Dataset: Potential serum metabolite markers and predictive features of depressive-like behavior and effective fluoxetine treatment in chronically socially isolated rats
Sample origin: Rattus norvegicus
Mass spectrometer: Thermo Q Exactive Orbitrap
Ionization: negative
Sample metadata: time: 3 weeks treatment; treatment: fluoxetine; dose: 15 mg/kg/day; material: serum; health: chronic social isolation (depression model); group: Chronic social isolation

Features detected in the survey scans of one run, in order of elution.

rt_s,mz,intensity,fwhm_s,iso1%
240,216.0566,3.4e5,46,-
240,239.9976,3.4e5,23,12
240,246.0668,3.2e5,23,9
240,347.0844,3.1e5,13,-
240,245.0475,1.3e5,13,11
240,286.1407,1.1e5,16,-
240,160.0414,8.9e4,23,-
240,137.0368,7.6e4,13,-
240,61.9907,5.8e4,16,-
240,162.9410,5.2e4,16,-
240,321.1012,4.8e4,13,-
240,261.0785,4.3e4,19,-
240,221.0784,4.0e4,13,-
240,124.9853,3.9e4,16,-
240,305.0683,3.8e4,10,-
240,114.0210,3.5e4,19,-
240,210.0263,3.4e4,13,-
240,295.0823,3.3e4,16,-
240,297.0615,2.7e4,26,-
240,637.3958,2.6e4,23,-
240,103.9213,2.5e4,16,-
240,240.9025,2.4e4,13,-
240,253.0195,2.2e4,23,-
240,61.9825,2.2e4,13,-
240,231.0684,2.1e4,49,-
240,177.0416,1.9e4,33,-
240,122.8955,1.7e4,19,-
240,291.0893,1.6e4,13,-
240,200.0618,1.5e4,26,-
240,339.1999,1.4e4,43,-
240,297.1528,1.1e4,29,-
244,241.8993,1.9e5,16,-
244,233.0840,1.4e5,13,-
244,62.9852,1.3e5,19,-
244,157.0151,7.4e4,19,-
244,181.9961,7.2e4,16,-
244,243.8993,6.5e4,16,-
244,161.9147,6.4e4,16,-
244,408.1509,6.3e4,23,-
244,277.0559,6.1e4,16,-
244,583.2670,5.5e4,33,-
244,242.0344,4.9e4,13,-
244,260.0022,4.1e4,16,-
244,232.0878,3.9e4,16,-
244,250.0756,3.6e4,22,-
244,306.1015,3.5e4,36,-
244,372.1774,3.2e4,16,-
244,307.0665,1.3e4,29,-
244,298.0777,1.3e4,16,-
247,346.0778,2.3e5,13,-
247,255.0182,8.6e4,13,-
247,225.0443,6.0e4,16,-
247,333.0286,2.7e4,19,-
247,343.9695,1.7e4,16,-
247,176.0031,1.7e4,20,-
247,154.0156,1.6e4,13,-
247,116.9221,1.5e4,49,-
247,514.2842,8.7e3,29,-
250,241.9769,2.3e5,20,-
250,275.1249,1.1e4,19,-
253,220.0467,1.9e5,33,9
253,71.0139,1.2e5,16,-
253,239.0775,7.1e4,40,-
253,237.0622,2.5e4,17,-
253,161.0272,2.5e4,39,-
253,857.5196,2.0e4,46,-
253,322.0965,1.9e4,20,-
253,318.0638,1.7e4,26,-
253,341.0811,1.7e4,16,-
253,381.0997,1.6e4,20,-
253,172.0626,1.2e4,26,-
253,187.8619,1.2e4,36,-
253,269.0877,9.8e3,13,-
253,130.0239,9.2e3,46,-
256,185.0230,2.4e5,20,-
256,179.0358,1.8e5,33,12
256,135.0465,1.6e5,23,-
256,197.8087,7.0e4,36,-
256,187.0200,6.4e4,20,-
256,303.0719,5.6e4,23,-
256,758.2893,4.9e4,16,49
256,609.3648,3.7e4,17,-
256,151.0081,2.7e4,13,-
256,375.0868,2.2e4,16,-
256,331.0854,1.9e4,16,-
256,121.0056,1.7e4,26,-
256,194.9975,1.7e4,16,-
256,278.9984,1.6e4,33,-
256,380.1750,1.5e4,46,-
256,204.0130,1.2e4,13,-
256,158.0469,1.2e4,39,-
256,115.0162,1.2e4,20,-
256,391.2257,1.1e4,23,-
260,89.0279,3.7e5,33,-
260,512.2685,1.2e5,20,28
260,89.0478,1.0e5,36,-
260,716.2786,6.9e4,17,44
260,89.0160,5.7e4,53,-
260,195.8116,4.6e4,36,-
260,173.9874,3.9e4,13,-
260,142.0520,2.7e4,20,-
260,198.0416,2.7e4,13,-
260,114.0257,2.1e4,33,-
260,119.0407,2.0e4,20,-
260,110.0010,1.5e4,46,-
260,215.0680,1.2e4,23,-
260,154.9973,1.1e4,17,-
263,231.0988,4.8e4,20,-
263,145.0783,4.7e4,20,-
263,218.9972,4.0e4,13,-
263,398.1009,3.7e4,20,-
263,140.0114,3.1e4,13,-
263,288.0005,2.3e4,17,-
263,674.3224,1.4e4,17,-
263,118.0060,1.1e4,20,-
267,103.0411,5.1e5,56,-
267,89.0221,4.4e5,43,-
267,71.0139,1.2e5,33,-
267,155.0031,9.2e4,17,-
267,273.0423,8.8e4,33,-
267,89.0352,8.4e4,13,-
267,89.0021,8.0e4,33,-
267,503.1040,7.5e4,13,-
267,249.0628,7.3e4,13,-
267,89.0466,7.2e4,33,-
267,733.2816,4.8e4,20,-
267,151.0408,4.7e4,13,-
267,317.0696,3.2e4,20,-
267,272.0459,2.5e4,26,-
267,377.1455,2.5e4,13,-
267,293.1762,1.8e4,30,-
267,225.9855,1.8e4,17,-
267,118.0172,1.6e4,30,-
267,129.0545,1.4e4,30,-
270,105.0204,5.5e5,13,-
270,711.3002,2.7e5,17,37
270,227.9976,2.6e5,20,-
270,92.0351,2.1e5,66,-
270,390.0678,1.4e5,20,-
270,176.0573,1.1e5,23,-
270,246.0076,1.1e5,20,-
270,363.0490,6.7e4,13,-
270,335.1348,4.7e4,20,-
270,166.0519,4.6e4,53,-
270,80.9651,3.9e4,10,-
270,453.0065,3.4e4,13,-
270,405.2132,3.2e4,37,-
270,195.0339,2.1e4,49,-
270,181.0185,1.9e4,17,-
270,112.0180,1.7e4,145,-
270,84.9912,1.6e4,215,-
270,145.0154,1.6e4,40,-
270,269.9474,1.6e4,13,-
273,446.9937,2.7e5,30,18
273,86.0002,2.5e5,82,-
273,351.0569,1.3e5,66,-
273,303.0179,1.0e5,20,-
273,188.9505,6.7e4,50,-
273,199.0386,5.1e4,20,-
273,470.0693,3.6e4,30,-
273,276.0181,3.4e4,23,-
273,548.1432,3.2e4,17,-
273,210.9948,2.9e4,20,-
273,581.3331,2.9e4,20,-
273,444.1089,2.6e4,13,-
273,433.0557,2.5e4,13,-
273,389.0660,2.3e4,13,-
273,82.0303,1.6e4,36,-
277,212.0838,8.1e4,20,-
277,212.0196,8.1e4,20,-
277,136.8928,7.5e4,33,-
277,202.0413,6.0e4,43,-
277,409.0237,5.7e4,20,-
277,279.9894,5.6e4,23,-
277,160.8430,5.6e4,23,-
277,267.0724,5.0e4,10,-
277,483.1195,4.6e4,10,-
277,211.9835,4.4e4,17,-
277,162.8401,4.3e4,23,-
277,151.0411,4.1e4,13,-
277,736.1360,4.0e4,13,-
277,360.0393,2.6e4,23,-
277,618.2224,2.1e4,17,-
277,660.0049,1.9e4,20,-
277,253.0928,1.9e4,56,-
277,164.8370,1.8e4,30,-
277,335.9852,1.6e4,26,-
280,655.0485,4.7e5,20,31
280,442.0384,4.6e5,20,25
280,388.0344,4.0e5,23,20
280,132.0466,4.0e5,20,15
280,496.2737,3.4e5,30,28
280,134.8959,2.8e5,33,-
280,79.9572,2.6e5,23,-
280,638.0218,1.7e5,20,30
280,709.2841,1.4e5,20,38
280,80.9657,9.5e4,17,-
280,345.0551,7.9e4,17,-
280,79.9551,7.2e4,17,-
280,327.0445,6.4e4,20,-
